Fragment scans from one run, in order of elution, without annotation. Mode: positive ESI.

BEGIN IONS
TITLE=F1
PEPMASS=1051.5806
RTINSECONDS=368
245.1120 45
342.1812 14
455.2638 31
583.3225 100
584.3242 33
807.4740 19
808.4799 13
827.4299 84
828.4321 43
1051.5815 16
END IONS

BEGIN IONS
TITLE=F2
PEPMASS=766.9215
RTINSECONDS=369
227.1031 24
344.1818 100
381.2140 33
409.2090 88
480.2817 18
508.2769 88
509.2800 20
583.3245 62
584.3236 18
607.3448 33
END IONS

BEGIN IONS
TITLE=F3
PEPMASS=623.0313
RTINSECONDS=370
393.9696 21
413.9784 13
415.9722 15
455.9884 17
475.9935 21
477.9893 36
540.0057 99
541.0064 10
558.0158 34
623.0302 100
END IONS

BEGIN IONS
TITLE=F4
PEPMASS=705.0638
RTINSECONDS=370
226.1548 24
244.1288 10
245.1135 100
246.1175 12
254.1488 18
342.1812 10
455.2633 12
583.3217 22
584.3270 10
638.3548 9
END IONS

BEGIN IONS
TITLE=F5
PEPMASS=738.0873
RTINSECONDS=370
199.1072 18
226.1540 48
227.1025 43
229.1537 34
254.1495 42
342.1836 18
344.1811 100
345.1833 21
455.2664 20
583.3242 40
END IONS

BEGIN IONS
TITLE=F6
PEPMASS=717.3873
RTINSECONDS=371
169.1344 13
245.1131 100
246.1169 12
310.1387 13
381.2121 18
409.2072 42
508.2751 43
509.2798 13
583.3223 38
584.3257 15
END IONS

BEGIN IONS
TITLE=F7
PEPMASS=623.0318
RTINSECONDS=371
393.9720 25
413.9749 14
415.9732 12
455.9875 18
475.9939 19
477.9891 35
540.0066 100
541.0090 13
558.0171 32
623.0312 98
END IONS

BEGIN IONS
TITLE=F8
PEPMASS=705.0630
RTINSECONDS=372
226.1555 38
244.1303 36
245.1136 100
254.1505 21
340.1507 13
342.1829 14
411.1867 13
455.2674 14
583.3236 28
638.3496 13
END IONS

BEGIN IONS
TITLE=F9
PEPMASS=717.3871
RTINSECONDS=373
245.1133 100
310.1403 12
381.2136 20
409.2072 47
455.2647 13
508.2748 48
509.2801 14
583.3233 46
584.3266 16
607.3425 15
END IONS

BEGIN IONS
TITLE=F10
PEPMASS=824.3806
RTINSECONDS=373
212.1033 22
229.1547 100
230.1582 17
440.2491 60
441.2514 12
473.1629 14
491.1766 49
534.2210 23
562.2149 32
647.3022 20
END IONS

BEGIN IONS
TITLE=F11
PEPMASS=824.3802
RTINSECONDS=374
212.1023 18
229.1540 100
376.1489 14
440.2490 50
473.1658 15
491.1760 54
492.1810 16
534.2184 26
562.2140 27
647.3004 13
END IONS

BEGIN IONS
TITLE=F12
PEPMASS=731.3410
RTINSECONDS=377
212.1032 21
229.1552 100
230.1554 12
244.1280 9
305.0954 17
343.1932 8
344.1774 12
376.1351 9
440.2482 20
534.2198 19
END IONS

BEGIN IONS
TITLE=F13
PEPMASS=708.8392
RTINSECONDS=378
229.1543 100
230.1559 15
241.0825 26
245.1142 19
259.0923 14
302.1367 13
330.1319 18
440.2503 15
452.1824 15
534.2194 16
END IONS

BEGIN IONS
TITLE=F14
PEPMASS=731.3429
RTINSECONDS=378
133.0842 8
212.1038 20
229.1544 100
245.1143 15
305.0999 18
344.1797 15
376.1355 12
440.2497 30
534.2171 19
583.3152 8
END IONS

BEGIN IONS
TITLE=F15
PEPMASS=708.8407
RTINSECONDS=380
133.0856 18
159.0915 11
177.1151 13
212.1030 13
229.1544 100
241.0833 21
244.1334 16
259.0948 21
440.2527 17
534.2202 18
END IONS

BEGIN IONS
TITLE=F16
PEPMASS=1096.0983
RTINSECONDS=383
227.1059 12
245.1127 25
326.2050 10
344.1822 100
383.2293 9
537.3043 11
583.3223 16
594.3243 11
827.4189 10
926.4943 17
END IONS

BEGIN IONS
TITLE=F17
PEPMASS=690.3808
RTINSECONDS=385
212.1012 20
227.0665 25
229.1550 70
230.1579 13
245.1129 100
246.1179 13
342.1808 18
406.1928 19
583.3250 38
638.3508 15
END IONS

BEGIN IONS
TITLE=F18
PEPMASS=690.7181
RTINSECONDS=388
133.0866 27
227.0652 15
229.1560 39
245.1139 100
342.1786 17
406.1973 15
455.2631 15
583.3244 29
584.3243 13
638.3561 14
END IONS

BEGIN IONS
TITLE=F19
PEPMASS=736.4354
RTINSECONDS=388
133.0862 8
177.1103 5
229.1556 11
230.1167 5
244.1269 14
245.1183 4
307.1266 12
406.1953 100
407.2013 17
408.2090 4
END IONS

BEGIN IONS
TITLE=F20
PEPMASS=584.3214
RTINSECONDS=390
133.0852 21
164.0457 31
183.1474 71
211.1449 56
227.1029 20
229.1535 18
231.1239 100
259.1176 77
356.1706 17
558.0198 17
END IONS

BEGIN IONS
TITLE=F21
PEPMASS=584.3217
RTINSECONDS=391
133.0852 26
177.1122 15
183.1470 56
199.0993 15
211.1446 34
229.1559 16
231.1233 100
245.1275 27
259.1177 38
356.1691 20
END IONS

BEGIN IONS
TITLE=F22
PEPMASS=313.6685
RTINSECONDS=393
116.0706 15
178.0605 10
205.0704 5
206.0561 31
207.0565 6
267.1492 3
273.1344 100
274.1368 16
301.1286 15
302.1309 4
END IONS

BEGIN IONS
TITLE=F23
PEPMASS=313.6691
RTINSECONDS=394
116.0710 17
178.0608 10
188.0421 2
205.0718 3
206.0556 34
207.0585 5
217.0707 2
273.1339 100
274.1357 15
301.1292 14
END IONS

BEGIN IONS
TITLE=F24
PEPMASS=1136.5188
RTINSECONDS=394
284.1252 31
397.2118 48
496.2774 27
610.3242 29
709.3945 26
825.4377 41
923.4119 71
924.4153 28
1038.5441 21
1136.5292 100
END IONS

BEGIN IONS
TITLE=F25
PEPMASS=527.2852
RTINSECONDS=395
133.0849 42
177.1115 30
227.1343 23
229.1543 67
245.1145 100
255.1139 52
273.1361 27
342.1784 32
455.2615 24
472.2905 21
END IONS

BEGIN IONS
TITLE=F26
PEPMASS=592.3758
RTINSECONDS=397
133.0851 100
177.1108 75
187.1067 38
211.1078 36
229.1541 32
244.1283 29
309.1405 40
326.1317 52
366.1667 43
397.2065 42
END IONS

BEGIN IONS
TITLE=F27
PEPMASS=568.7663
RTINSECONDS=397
169.0962 17
186.1234 100
201.1232 38
214.1197 18
266.1488 15
284.1235 67
312.1544 31
369.2119 22
397.2079 38
496.2754 19
END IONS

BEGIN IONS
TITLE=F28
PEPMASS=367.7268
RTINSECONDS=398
130.0509 9
147.0775 11
154.1224 100
155.1245 8
182.1169 70
227.1024 12
244.1307 28
267.2070 27
295.1996 41
296.2051 10
END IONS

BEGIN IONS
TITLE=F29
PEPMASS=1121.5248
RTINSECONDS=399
337.2210 5
344.1830 4
365.2219 5
583.3186 8
594.3197 13
595.3356 6
926.5031 5
1104.5026 7
1105.4996 7
1121.5243 100
END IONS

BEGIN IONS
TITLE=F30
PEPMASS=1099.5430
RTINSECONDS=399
230.1141 24
337.2209 42
359.1609 7
365.2161 62
366.2185 10
440.2483 10
506.2259 11
594.3232 100
595.3268 35
596.3270 7
END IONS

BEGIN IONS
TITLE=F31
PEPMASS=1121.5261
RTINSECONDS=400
230.1157 8
245.1147 17
344.1776 11
365.2159 8
583.3182 7
594.3254 11
595.3320 9
781.4534 10
1104.5029 9
1121.5251 100
END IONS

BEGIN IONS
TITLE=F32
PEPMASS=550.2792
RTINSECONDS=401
133.0851 49
155.0823 19
177.1114 38
183.1483 37
213.0877 20
230.1126 100
337.2195 32
338.2231 21
359.1607 34
365.2138 23
END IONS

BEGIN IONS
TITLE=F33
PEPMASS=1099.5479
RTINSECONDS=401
230.1115 25
245.1204 11
337.2241 45
338.2272 12
344.1845 12
359.1651 11
365.2180 54
366.2253 17
594.3213 100
595.3248 27
END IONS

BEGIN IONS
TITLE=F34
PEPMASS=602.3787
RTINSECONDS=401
102.0690 15
133.0851 100
147.1002 16
177.1126 57
191.1266 23
229.0967 18
229.1525 19
230.1133 17
249.1678 14
263.1400 14
END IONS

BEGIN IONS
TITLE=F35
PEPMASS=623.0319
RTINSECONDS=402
393.9699 22
413.9766 17
415.9709 12
455.9853 22
475.9938 26
477.9879 39
540.0058 98
541.0094 14
558.0168 41
623.0308 100
END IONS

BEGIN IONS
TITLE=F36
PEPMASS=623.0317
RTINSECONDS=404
331.9537 12
393.9709 20
413.9756 15
415.9725 14
455.9877 19
475.9940 23
477.9890 35
540.0056 100
558.0170 35
623.0319 94
END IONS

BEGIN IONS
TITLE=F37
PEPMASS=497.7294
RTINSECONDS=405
116.0714 100
120.0788 18
136.0756 47
177.1128 17
233.1280 55
244.0957 45
248.0847 26
261.1195 29
331.1240 21
359.1206 63
END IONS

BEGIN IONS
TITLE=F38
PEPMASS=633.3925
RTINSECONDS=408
129.0928 17
132.1017 15
133.0858 100
147.1001 24
173.1169 14
177.1117 67
191.1257 36
221.1379 24
229.1550 17
230.1134 14
END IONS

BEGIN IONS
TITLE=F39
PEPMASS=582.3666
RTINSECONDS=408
129.0919 14
131.0708 15
131.0889 14
133.0854 100
147.1013 20
173.1161 18
177.1110 74
186.1244 25
191.1255 26
221.1375 19
END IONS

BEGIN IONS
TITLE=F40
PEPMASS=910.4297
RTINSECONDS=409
167.1208 2
177.1167 2
186.0743 2
229.1547 5
244.1300 4
405.2073 2
649.3236 3
797.3472 13
798.3522 6
910.4304 100
END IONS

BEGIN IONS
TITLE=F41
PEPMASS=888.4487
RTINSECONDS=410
155.0819 9
229.1546 61
230.1564 9
286.1761 23
359.1588 27
360.1613 6
365.2155 4
383.2273 100
384.2273 20
506.2222 6
END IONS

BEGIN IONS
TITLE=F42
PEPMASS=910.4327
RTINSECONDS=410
229.1532 3
286.1741 2
383.2296 3
405.2116 3
428.2198 3
649.3301 3
797.3466 12
798.3461 4
799.3501 2
910.4294 100
END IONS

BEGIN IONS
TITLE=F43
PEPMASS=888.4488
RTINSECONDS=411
183.1479 5
229.1542 66
230.1586 6
245.1280 5
286.1761 22
344.1801 10
359.1584 29
360.1660 5
383.2274 100
384.2313 19
END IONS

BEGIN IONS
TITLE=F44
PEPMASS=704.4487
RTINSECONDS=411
129.0903 18
133.0846 100
147.1007 22
177.1101 62
191.1270 23
221.1367 18
229.1541 16
236.1397 14
244.1272 14
245.1146 12
END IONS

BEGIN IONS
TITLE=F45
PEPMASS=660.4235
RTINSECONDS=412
129.0903 8
131.0887 7
133.0861 40
147.1004 12
177.1122 29
191.1260 10
221.1361 7
245.1132 100
246.1151 8
267.1338 24
END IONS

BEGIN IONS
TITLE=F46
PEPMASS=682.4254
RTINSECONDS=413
129.0907 12
133.0857 72
146.0932 12
177.1116 58
187.1122 12
191.1269 22
202.1174 15
230.1141 26
551.2462 11
680.2887 100
END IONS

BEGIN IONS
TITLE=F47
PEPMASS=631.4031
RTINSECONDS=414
129.0893 16
133.0859 100
147.1006 30
173.0987 13
173.1172 13
177.1122 63
191.1263 38
199.0938 15
221.1372 16
235.1541 14
END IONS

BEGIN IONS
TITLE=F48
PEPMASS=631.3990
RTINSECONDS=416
101.0585 15
102.0666 17
129.0892 16
133.0849 100
158.0911 15
177.1118 74
191.1266 26
221.1376 15
229.1541 17
244.1276 17
END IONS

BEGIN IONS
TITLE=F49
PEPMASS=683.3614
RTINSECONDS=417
133.0611 2
133.0870 3
177.1096 3
213.0849 11
214.0980 2
230.1133 100
231.1150 13
327.1911 4
355.1876 8
356.1907 2
END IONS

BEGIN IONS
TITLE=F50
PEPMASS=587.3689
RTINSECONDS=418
133.0806 100
147.0990 21
173.1199 13
177.1086 66
180.1029 15
191.1221 16
199.0938 17
230.1090 36
235.1528 24
558.0137 15
END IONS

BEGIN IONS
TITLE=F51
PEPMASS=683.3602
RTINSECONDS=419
129.0916 3
133.0859 11
177.1120 8
191.1273 4
213.0861 9
230.1131 100
231.1148 11
232.1214 3
327.1908 4
355.1852 13
END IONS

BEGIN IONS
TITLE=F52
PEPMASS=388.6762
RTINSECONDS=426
136.0758 46
159.0773 16
170.0614 5
185.0943 6
197.1289 52
198.1313 6
203.1030 100
204.1034 9
225.1213 20
340.1497 7
END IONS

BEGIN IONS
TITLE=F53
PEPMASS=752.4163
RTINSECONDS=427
133.0865 91
177.1111 75
201.1225 61
229.1187 57
231.0793 100
244.0910 62
248.1094 43
457.1452 42
474.1677 87
587.2480 49
END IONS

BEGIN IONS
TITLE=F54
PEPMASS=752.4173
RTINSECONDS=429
129.0985 51
133.0869 89
177.1130 60
199.1810 37
200.1016 30
231.0799 81
244.0915 45
284.1566 32
286.1400 37
474.1608 100
END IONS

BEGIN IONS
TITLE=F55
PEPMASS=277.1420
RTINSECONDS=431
184.0759 12
202.0845 10
205.0767 100
206.0797 22
219.0554 15
233.0700 58
234.0745 10
251.0818 62
252.0851 14
275.2769 11
END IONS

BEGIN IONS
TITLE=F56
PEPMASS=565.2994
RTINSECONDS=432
133.0857 19
193.0979 63
213.0879 12
221.0908 31
226.1193 43
230.1139 100
339.1972 14
446.2036 16
468.2462 24
559.2816 9
END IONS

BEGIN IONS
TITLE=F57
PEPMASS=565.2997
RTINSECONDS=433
133.0855 24
177.1134 25
193.0968 75
213.0869 15
221.0923 45
226.1188 43
230.1138 100
231.1160 16
446.2018 12
468.2496 26
END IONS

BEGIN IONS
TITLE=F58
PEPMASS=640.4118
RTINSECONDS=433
133.0856 59
147.1007 15
154.1216 12
173.1179 11
177.1118 32
191.1253 17
229.1543 13
263.1390 37
360.1917 100
361.1928 24
END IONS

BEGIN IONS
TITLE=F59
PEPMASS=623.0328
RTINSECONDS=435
393.9709 21
413.9749 13
415.9726 12
455.9880 18
475.9940 22
477.9890 36
540.0066 100
541.0076 11
558.0180 31
623.0333 93
END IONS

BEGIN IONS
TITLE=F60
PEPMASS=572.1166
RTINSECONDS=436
129.0908 16
130.0488 15
133.0872 100
147.1035 46
161.1170 16
177.1111 57
191.1292 32
230.1132 19
377.2130 17
479.2867 21
END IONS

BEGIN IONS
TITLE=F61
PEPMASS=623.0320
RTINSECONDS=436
331.9554 13
393.9706 24
413.9760 15
415.9747 14
455.9879 23
475.9937 22
477.9889 37
540.0065 100
558.0155 34
623.0321 94
END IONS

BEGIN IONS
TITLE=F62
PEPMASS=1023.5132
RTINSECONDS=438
211.1439 2
229.1544 3
245.1122 9
383.2261 4
453.1996 2
583.3201 3
827.4252 5
910.4078 3
910.4538 3
1023.5153 100
END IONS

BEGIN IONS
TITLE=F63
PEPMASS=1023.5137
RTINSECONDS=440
245.1116 21
246.1099 5
296.1960 4
344.1834 7
383.1908 4
827.4141 11
828.4345 8
829.4234 5
910.4294 4
1023.5113 100
END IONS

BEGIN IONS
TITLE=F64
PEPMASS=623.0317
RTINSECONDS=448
393.9704 25
413.9748 15
415.9728 14
455.9870 21
475.9922 23
477.9887 40
540.0052 100
541.0071 12
558.0163 40
623.0319 98
END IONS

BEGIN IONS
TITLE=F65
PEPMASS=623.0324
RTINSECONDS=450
393.9703 20
413.9752 17
415.9697 15
455.9842 17
475.9917 22
477.9863 38
540.0038 98
541.0067 15
558.0154 37
623.0283 100
END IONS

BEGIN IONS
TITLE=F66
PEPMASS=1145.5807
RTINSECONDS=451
177.1061 3
217.1118 4
326.2138 4
392.2188 4
472.2418 4
514.2218 4
652.3698 5
669.2394 4
1046.5111 5
1145.5873 100
END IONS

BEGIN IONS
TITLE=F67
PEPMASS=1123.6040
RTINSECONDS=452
295.1660 65
344.1794 80
392.2149 41
472.2360 34
511.2941 30
539.2852 100
540.2868 38
583.3222 59
652.3676 79
780.4261 33
END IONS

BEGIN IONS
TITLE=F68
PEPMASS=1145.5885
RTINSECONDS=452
183.1447 6
229.1522 5
244.1286 5
245.1113 6
261.1238 5
344.1810 5
360.1933 4
652.3663 4
792.3174 4
1145.5867 100
END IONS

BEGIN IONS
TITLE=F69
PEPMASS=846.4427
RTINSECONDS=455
119.0851 61
120.0878 6
129.0540 3
135.0799 34
147.0645 5
281.1376 29
282.1412 4
415.2112 63
416.2157 16
437.1927 100
END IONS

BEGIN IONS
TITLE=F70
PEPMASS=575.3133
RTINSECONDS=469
116.0705 11
211.1441 13
215.1372 100
223.1526 13
270.1388 15
308.2076 17
391.2317 12
409.2460 16
519.2884 11
537.3073 17
END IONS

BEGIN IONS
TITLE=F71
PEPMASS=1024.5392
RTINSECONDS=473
245.1123 70
295.1653 52
392.2150 53
393.2191 19
511.2923 33
539.2864 100
540.2899 41
583.3245 42
652.3720 54
653.3717 29
END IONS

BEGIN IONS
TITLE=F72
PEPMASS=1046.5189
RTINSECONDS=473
113.1318 5
203.1045 5
213.1229 5
244.1293 4
245.1136 16
246.1179 7
530.2553 4
534.2786 5
689.2748 5
1046.5125 100
END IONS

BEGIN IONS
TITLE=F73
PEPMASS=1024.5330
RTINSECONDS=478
245.1146 100
295.1644 95
314.1872 31
392.2194 96
511.2909 72
539.2867 98
540.2916 33
583.3237 58
652.3683 65
653.3766 31
END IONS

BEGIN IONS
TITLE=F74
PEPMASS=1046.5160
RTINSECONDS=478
173.0854 2
212.1042 3
229.1597 3
244.1273 2
245.1157 10
296.1693 2
653.3462 3
654.3511 3
918.4713 2
1046.5079 100
END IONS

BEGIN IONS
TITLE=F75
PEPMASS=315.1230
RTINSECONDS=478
105.0327 41
106.0358 6
120.0805 11
149.0594 100
150.0641 8
170.0914 5
184.0753 9
229.1029 5
271.0847 18
289.0970 19
END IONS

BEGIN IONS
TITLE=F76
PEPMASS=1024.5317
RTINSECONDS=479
245.1120 65
295.1650 77
355.1576 22
373.1674 24
392.2178 61
511.2928 34
539.2858 100
540.2923 35
583.3245 52
652.3708 48
END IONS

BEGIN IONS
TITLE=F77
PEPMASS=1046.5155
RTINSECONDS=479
170.0630 3
217.1249 4
245.1096 16
246.1203 3
298.1506 3
392.2234 3
583.3151 3
584.3268 3
798.3250 4
1046.5098 100
END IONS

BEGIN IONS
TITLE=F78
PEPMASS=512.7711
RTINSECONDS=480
120.0791 13
188.1437 13
208.1111 15
217.1327 14
245.1138 100
295.1686 19
314.1832 14
392.2185 14
427.2680 21
456.2648 17
END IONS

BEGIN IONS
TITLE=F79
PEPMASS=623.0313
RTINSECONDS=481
331.9557 14
393.9704 21
413.9771 14
415.9713 14
455.9880 22
475.9930 23
477.9887 41
540.0056 95
558.0151 29
623.0322 100
END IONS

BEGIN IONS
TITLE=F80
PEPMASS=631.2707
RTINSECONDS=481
147.0735 12
184.0760 35
229.0970 100
229.1532 16
230.1012 13
241.0824 13
258.1105 17
276.1177 10
356.1608 7
631.2740 10
END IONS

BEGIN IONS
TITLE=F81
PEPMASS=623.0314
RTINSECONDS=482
393.9705 25
413.9769 15
415.9711 14
455.9870 25
475.9918 25
477.9885 42
540.0045 100
541.0087 14
558.0163 35
623.0308 89
END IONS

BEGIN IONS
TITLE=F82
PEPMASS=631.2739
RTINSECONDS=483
117.0679 8
183.0939 8
184.0754 17
229.0981 100
230.1030 17
241.0796 15
255.1496 7
258.1075 22
276.1242 8
631.2653 7
END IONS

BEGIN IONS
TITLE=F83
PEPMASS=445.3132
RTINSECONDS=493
102.0579 6
116.0723 5
140.0721 6
188.1406 5
213.0327 5
227.1647 6
229.1405 6
301.1912 5
429.2484 11
445.3114 100
END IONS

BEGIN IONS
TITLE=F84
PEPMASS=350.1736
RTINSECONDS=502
113.0199 7
121.0290 6
124.1123 37
136.0535 100
138.0490 29
218.0981 13
225.1201 8
236.1035 6
243.1428 6
306.1430 8
END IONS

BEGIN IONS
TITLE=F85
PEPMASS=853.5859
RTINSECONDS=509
173.1271 5
175.1344 5
231.0632 6
245.1131 9
352.1896 6
369.2386 7
375.1608 7
495.1384 5
615.3942 5
853.5822 100
END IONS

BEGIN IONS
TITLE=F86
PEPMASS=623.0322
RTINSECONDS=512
331.9544 10
393.9722 17
413.9768 13
455.9875 17
475.9936 20
477.9895 40
540.0068 88
541.0087 11
558.0176 30
623.0318 100
END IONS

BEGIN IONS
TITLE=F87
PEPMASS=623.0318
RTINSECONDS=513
331.9533 12
393.9702 24
415.9733 14
455.9859 19
475.9932 26
477.9899 39
540.0058 100
541.0107 13
558.0178 30
623.0323 97
END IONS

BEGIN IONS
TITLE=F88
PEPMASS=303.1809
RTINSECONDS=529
137.0091 12
155.0162 34
171.0138 100
172.0129 17
173.0035 7
194.0283 8
221.1007 18
237.0974 15
238.0955 8
260.1284 11
END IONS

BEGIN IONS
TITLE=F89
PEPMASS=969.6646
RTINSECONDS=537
199.1166 4
229.0516 5
229.1511 7
245.1165 4
344.1937 6
377.1989 6
512.1717 4
698.2531 5
967.4846 6
969.6659 100
END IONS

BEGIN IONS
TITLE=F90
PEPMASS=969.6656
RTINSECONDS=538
171.0089 5
206.0160 5
227.1434 5
291.0631 5
337.1055 5
364.2354 5
419.0043 5
502.1604 5
518.7333 5
969.6584 100
END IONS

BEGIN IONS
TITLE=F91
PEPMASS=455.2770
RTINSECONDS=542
142.0483 2
146.0950 2
165.0264 2
199.0197 2
208.1351 2
226.1388 3
234.0809 2
252.0695 2
369.1233 21
455.2751 100
END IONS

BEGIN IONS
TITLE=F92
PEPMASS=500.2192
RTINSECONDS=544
132.1015 17
210.2235 9
255.1160 6
325.1181 6
369.1253 100
370.1241 23
454.2426 6
455.2269 7
461.2736 7
485.3004 7
END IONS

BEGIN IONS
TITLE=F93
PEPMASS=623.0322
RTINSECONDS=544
393.9714 26
413.9767 15
415.9727 13
455.9878 20
475.9955 22
477.9904 38
540.0039 100
541.0110 12
558.0135 31
623.0309 92
END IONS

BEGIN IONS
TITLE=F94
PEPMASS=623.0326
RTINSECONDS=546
331.9522 11
393.9698 20
413.9754 12
455.9867 17
475.9918 21
477.9870 33
540.0047 100
541.0053 10
558.0154 27
623.0306 88
END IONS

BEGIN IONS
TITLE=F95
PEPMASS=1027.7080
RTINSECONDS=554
115.0732 5
201.0234 6
343.1790 6
392.2198 6
539.2965 5
575.3126 5
584.3136 10
870.3851 6
1025.6920 7
1027.7169 100
END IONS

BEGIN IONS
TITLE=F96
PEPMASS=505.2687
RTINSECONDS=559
123.1152 5
124.1112 22
136.0523 100
137.0541 3
138.0488 24
162.0674 4
218.1326 4
294.1667 2
461.2735 3
485.3069 2
END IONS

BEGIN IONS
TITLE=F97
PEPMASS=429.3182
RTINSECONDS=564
129.1040 9
137.0720 9
159.1138 6
171.0149 18
172.0122 6
173.0098 8
182.1265 14
387.1928 6
427.2484 6
429.3179 100
END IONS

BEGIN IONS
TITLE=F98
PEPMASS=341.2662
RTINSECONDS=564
107.0872 9
109.1002 8
111.1212 8
193.1007 9
278.1290 8
294.1425 9
298.1514 9
325.2162 6
339.1772 13
341.2663 100
END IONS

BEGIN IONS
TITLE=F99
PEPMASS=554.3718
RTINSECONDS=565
117.0892 9
137.0944 7
170.0849 8
175.1381 11
229.0546 8
331.2153 12
447.2832 7
551.3330 7
551.6385 8
554.3700 100
END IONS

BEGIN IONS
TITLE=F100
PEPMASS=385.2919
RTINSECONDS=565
123.1136 10
171.0648 6
183.0554 8
188.0710 7
189.1069 5
195.1821 11
227.1463 6
229.0569 5
231.1418 6
385.2892 100
END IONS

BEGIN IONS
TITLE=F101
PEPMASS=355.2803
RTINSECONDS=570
107.0846 12
119.0520 16
133.0678 16
147.0787 7
227.1028 8
238.0513 8
308.1324 13
309.1378 9
313.1483 9
355.2827 100
END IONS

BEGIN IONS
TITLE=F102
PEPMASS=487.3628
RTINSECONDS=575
123.1175 6
161.1497 5
170.0630 6
227.0239 5
231.1379 5
305.1541 5
444.3514 20
450.3484 5
485.2773 5
487.3576 100
END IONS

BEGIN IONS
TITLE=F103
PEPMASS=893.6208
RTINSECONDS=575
239.1092 6
328.1581 6
370.1820 5
403.1857 6
432.0045 5
545.3075 5
581.3928 6
588.5244 7
891.6143 10
893.6136 100
END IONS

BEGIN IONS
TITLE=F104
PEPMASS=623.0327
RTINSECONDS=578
393.9720 18
413.9804 12
415.9746 13
455.9885 18
475.9958 21
477.9891 32
540.0066 89
541.0112 12
558.0185 32
623.0323 100
END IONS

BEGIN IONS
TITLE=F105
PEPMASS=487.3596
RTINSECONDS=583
143.0858 6
227.0210 6
229.1616 7
263.1300 6
303.0755 11
444.3505 15
445.3377 6
485.2701 5
485.3352 5
487.3566 100
END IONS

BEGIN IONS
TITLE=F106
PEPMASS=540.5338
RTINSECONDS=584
227.0459 11
256.2600 100
257.2629 21
282.2773 47
283.2628 51
284.2917 63
285.2882 13
299.2999 21
311.2920 98
540.5270 84
END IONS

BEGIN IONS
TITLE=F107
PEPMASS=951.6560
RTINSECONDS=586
157.1216 3
158.1273 3
215.1650 2
225.0483 2
226.0656 1
947.5756 1
948.4471 2
951.6583 100
END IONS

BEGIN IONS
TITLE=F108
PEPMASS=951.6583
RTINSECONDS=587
115.0778 2
157.1192 4
188.0072 2
215.1645 3
288.1504 2
342.1017 2
389.2082 2
507.3185 2
948.7067 2
951.6550 100
END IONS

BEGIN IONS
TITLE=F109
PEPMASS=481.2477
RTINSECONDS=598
191.1449 3
237.1217 3
275.0818 8
292.0768 3
425.1835 11
426.1746 4
434.2012 5
435.1994 4
479.2706 4
481.2482 100
END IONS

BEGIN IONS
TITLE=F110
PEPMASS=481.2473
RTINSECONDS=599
112.0769 3
134.1053 2
181.0858 3
235.0468 4
275.0854 5
294.1688 3
425.1841 11
434.2034 5
479.2585 4
481.2464 100
END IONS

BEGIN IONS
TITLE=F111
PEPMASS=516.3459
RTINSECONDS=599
157.1222 27
215.1670 8
255.1588 7
291.0757 13
347.1429 11
353.2195 7
403.2022 100
411.2749 7
459.2605 38
460.2732 8
END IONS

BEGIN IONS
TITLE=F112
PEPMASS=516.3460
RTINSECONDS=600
137.0996 8
157.1245 11
197.1148 8
313.1994 7
347.1418 8
353.2297 8
403.2032 57
404.2007 8
459.2641 18
516.3461 100
END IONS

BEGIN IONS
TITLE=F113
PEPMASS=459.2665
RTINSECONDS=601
102.0544 14
124.0877 18
251.0397 16
255.1653 15
291.0784 100
312.1961 20
347.1395 91
403.2071 83
457.2934 18
457.3487 45
END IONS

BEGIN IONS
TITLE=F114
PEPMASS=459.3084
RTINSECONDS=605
97.1006 2
130.0475 2
155.0713 1
178.1289 1
197.0885 2
216.1059 2
243.0886 1
359.2258 1
457.3480 48
459.3082 100
END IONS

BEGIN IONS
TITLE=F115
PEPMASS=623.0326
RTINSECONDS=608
393.9707 23
413.9769 15
415.9725 13
455.9870 18
475.9934 22
477.9902 31
540.0063 100
541.0096 15
558.0168 36
623.0323 95
END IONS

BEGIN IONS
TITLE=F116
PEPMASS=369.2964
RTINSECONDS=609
147.1201 6
167.0639 6
181.1383 6
206.1163 7
221.0747 6
222.1149 7
309.2853 6
322.2184 13
367.2068 7
369.2982 100
END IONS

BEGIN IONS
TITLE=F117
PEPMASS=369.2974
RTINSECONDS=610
127.0897 6
136.0842 6
144.1416 5
168.0584 6
176.0491 8
202.0968 6
285.0060 8
299.0540 6
322.2085 7
369.2966 100
END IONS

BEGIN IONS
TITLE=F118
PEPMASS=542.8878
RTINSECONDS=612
117.0963 15
132.1046 18
157.1220 100
233.1735 16
256.2628 23
311.2961 23
371.2370 23
482.3745 43
527.3521 15
540.5301 25
END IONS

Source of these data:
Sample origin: Cutibacterium acnes
Instrument: maXis
Material: culture XAD16 extract
Medium: BHI with XAD16
Extract: methanol-water (4:1)
Method: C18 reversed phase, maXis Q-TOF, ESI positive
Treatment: monoculture
Setting: anaerobic
Strain: KPA171202
Title: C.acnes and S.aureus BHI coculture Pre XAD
